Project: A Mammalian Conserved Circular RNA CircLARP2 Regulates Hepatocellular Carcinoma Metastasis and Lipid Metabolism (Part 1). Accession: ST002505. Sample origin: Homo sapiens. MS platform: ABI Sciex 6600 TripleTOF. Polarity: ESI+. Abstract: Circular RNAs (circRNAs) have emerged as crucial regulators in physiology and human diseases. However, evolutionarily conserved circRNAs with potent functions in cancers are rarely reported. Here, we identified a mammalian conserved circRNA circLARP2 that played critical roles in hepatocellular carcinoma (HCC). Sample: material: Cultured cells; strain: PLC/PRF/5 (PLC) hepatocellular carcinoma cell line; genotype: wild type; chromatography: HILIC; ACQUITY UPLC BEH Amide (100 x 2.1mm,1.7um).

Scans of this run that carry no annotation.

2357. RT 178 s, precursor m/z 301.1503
BEGIN PEAKS
70.0692   75
84.0572   100
97.0740   25
98.0553   50
124.0857   50
133.0502   25
151.0901   25
152.0780   25
153.1143   25
169.0941   25
END PEAKS

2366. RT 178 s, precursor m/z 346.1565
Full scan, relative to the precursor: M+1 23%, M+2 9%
BEGIN PEAKS
85.0236   7
86.0269   10
211.1222   17
216.0778   7
226.1424   100
244.0966   7
257.1180   10
259.1205   7
259.1318   7
266.1619   7
END PEAKS

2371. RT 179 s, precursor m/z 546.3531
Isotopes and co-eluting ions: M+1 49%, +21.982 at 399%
BEGIN PEAKS
86.0947   5
104.1028   34
184.0780   100
185.0765   5
528.3328   9
546.3488   39
END PEAKS

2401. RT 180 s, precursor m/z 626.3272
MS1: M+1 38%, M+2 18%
BEGIN PEAKS
104.1084   11
184.0702   11
266.0883   11
288.0333   17
288.0500   17
344.0593   22
361.0688   17
361.0901   17
362.0869   95
626.3255   100
END PEAKS

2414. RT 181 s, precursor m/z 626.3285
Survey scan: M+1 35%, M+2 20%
BEGIN PEAKS
69.0659   5
81.0656   5
266.0884   9
339.2828   9
340.2930   9
344.0830   23
361.0877   14
361.1064   9
362.1004   71
626.3364   100
END PEAKS

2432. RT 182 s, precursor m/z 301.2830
BEGIN PEAKS
70.0644   20
84.0519   40
98.0594   40
151.0986   40
169.1104   20
203.0758   20
240.2280   100
240.2476   20
283.1200   20
END PEAKS

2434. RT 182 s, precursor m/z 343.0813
BEGIN PEAKS
85.0261   50
93.0190   50
184.0664   50
240.2258   100
240.2454   100
255.0623   50
279.0537   50
283.0515   50
301.0580   50
301.0726   50
END PEAKS

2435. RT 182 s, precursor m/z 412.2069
BEGIN PEAKS
86.0946   16
104.1098   32
136.0557   16
136.0705   16
184.0778   100
394.1760   16
394.1927   16
END PEAKS

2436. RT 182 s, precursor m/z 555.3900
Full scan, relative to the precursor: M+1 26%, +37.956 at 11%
BEGIN PEAKS
73.0322   6
104.1027   12
179.0413   6
184.0740   100
185.0820   6
342.0188   6
342.0526   6
393.0552   6
448.0499   6
555.3850   12
END PEAKS

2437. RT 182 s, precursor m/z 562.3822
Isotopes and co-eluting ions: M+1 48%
BEGIN PEAKS
96.9230   100
104.1070   100
184.0664   67
184.0778   67
272.7842   33
501.1649   33
544.3398   33
544.3792   67
END PEAKS

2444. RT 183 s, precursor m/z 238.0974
BEGIN PEAKS
120.0784   100
133.0403   7
152.0588   7
163.0691   7
165.0707   25
175.0625   11
192.0847   15
END PEAKS

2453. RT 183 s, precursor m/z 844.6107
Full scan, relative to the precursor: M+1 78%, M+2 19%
BEGIN PEAKS
184.0721   7
264.2759   10
490.5043   7
502.4775   7
502.5153   7
520.5125   7
717.5374   7
844.6130   100
END PEAKS

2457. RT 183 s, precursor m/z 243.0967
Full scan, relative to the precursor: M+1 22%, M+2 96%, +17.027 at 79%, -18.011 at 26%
BEGIN PEAKS
84.0443   100
86.0920   25
95.0111   25
99.0499   25
116.0189   25
130.0460   75
130.0620   25
137.0658   25
145.0442   25
165.0690   50
END PEAKS

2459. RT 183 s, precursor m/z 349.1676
BEGIN PEAKS
57.0696   15
122.0669   100
144.0356   15
144.0474   46
147.0463   15
206.1292   87
303.0878   15
321.0738   15
END PEAKS

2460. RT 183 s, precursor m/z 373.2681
BEGIN PEAKS
82.9426   33
106.0444   33
136.0641   100
137.0543   33
137.0674   33
145.0526   67
145.0594   67
211.1977   67
211.2059   67
240.2238   33
END PEAKS

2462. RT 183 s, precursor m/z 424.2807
BEGIN PEAKS
44.0438   13
80.9430   13
104.0999   13
133.0939   13
136.0624   13
155.0120   13
184.0666   13
252.2672   100
252.2784   40
406.2785   27
END PEAKS

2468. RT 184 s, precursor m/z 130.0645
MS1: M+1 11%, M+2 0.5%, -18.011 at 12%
BEGIN PEAKS
51.0243   13
70.0692   7
77.0416   100
84.0649   7
102.0512   7
103.0502   33
128.0458   13
128.0585   7
130.0668   94
END PEAKS

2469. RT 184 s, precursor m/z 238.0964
BEGIN PEAKS
103.0602   7
120.0785   100
125.0471   7
152.0468   7
165.0672   21
175.0589   10
192.0869   10
192.1005   10
END PEAKS

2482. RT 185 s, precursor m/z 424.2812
BEGIN PEAKS
80.9442   25
89.0586   50
133.0744   25
184.0702   25
184.0835   25
252.2692   100
270.2857   50
350.2513   50
406.2554   50
406.2838   50
END PEAKS

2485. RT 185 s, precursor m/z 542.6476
BEGIN PEAKS
60.0839   7
86.0998   10
104.1055   71
184.0702   100
239.1120   7
312.1349   7
524.3057   17
524.3411   7
END PEAKS

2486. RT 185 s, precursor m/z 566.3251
BEGIN PEAKS
104.1027   100
104.1084   80
184.0683   80
184.0759   40
266.1043   20
346.0928   20
507.2389   40
507.2579   20
542.3320   20
548.3306   20
END PEAKS

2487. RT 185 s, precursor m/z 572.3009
BEGIN PEAKS
59.0708   11
104.1012   96
105.1102   21
184.0740   100
185.0801   21
186.0813   21
262.0464   32
362.0841   21
554.3358   21
554.3655   42
END PEAKS

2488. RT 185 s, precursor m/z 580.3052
BEGIN PEAKS
96.9189   10
104.1041   100
184.0683   31
184.0778   10
242.0194   31
286.7730   10
340.2798   10
488.2878   21
522.3319   10
522.3608   21
END PEAKS

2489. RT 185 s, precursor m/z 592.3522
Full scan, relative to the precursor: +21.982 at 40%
BEGIN PEAKS
104.1055   33
174.1100   33
184.0683   67
310.0777   33
310.1049   100
407.1963   33
592.3453   67
END PEAKS

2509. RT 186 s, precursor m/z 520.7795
BEGIN PEAKS
86.0932   10
104.1041   92
184.0721   100
258.1123   6
264.2690   4
502.3200   14
END PEAKS

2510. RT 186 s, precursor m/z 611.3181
BEGIN PEAKS
184.0645   60
184.0759   60
281.0502   40
281.0620   40
355.0673   60
356.0662   100
356.0901   60
520.3105   40
520.3265   40
520.3458   80
END PEAKS

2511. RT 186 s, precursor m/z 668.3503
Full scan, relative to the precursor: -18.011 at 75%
BEGIN PEAKS
112.8874   20
184.0568   40
184.0740   20
250.1222   100
344.0905   40
548.3272   40
548.3437   60
548.3931   40
608.2998   40
668.3582   60
END PEAKS

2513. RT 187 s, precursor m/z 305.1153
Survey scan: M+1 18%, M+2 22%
BEGIN PEAKS
95.0493   40
95.0548   40
95.0808   20
97.0144   20
99.0289   60
127.0189   40
127.0284   100
153.0463   40
170.0638   80
202.0878   40
END PEAKS

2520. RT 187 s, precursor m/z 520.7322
BEGIN PEAKS
86.0958   8
104.1027   77
184.0740   100
502.3326   18
END PEAKS

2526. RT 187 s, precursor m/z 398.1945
BEGIN PEAKS
104.1028   25
104.1171   50
184.0818   100
297.0438   50
357.0882   25
380.2077   50
END PEAKS
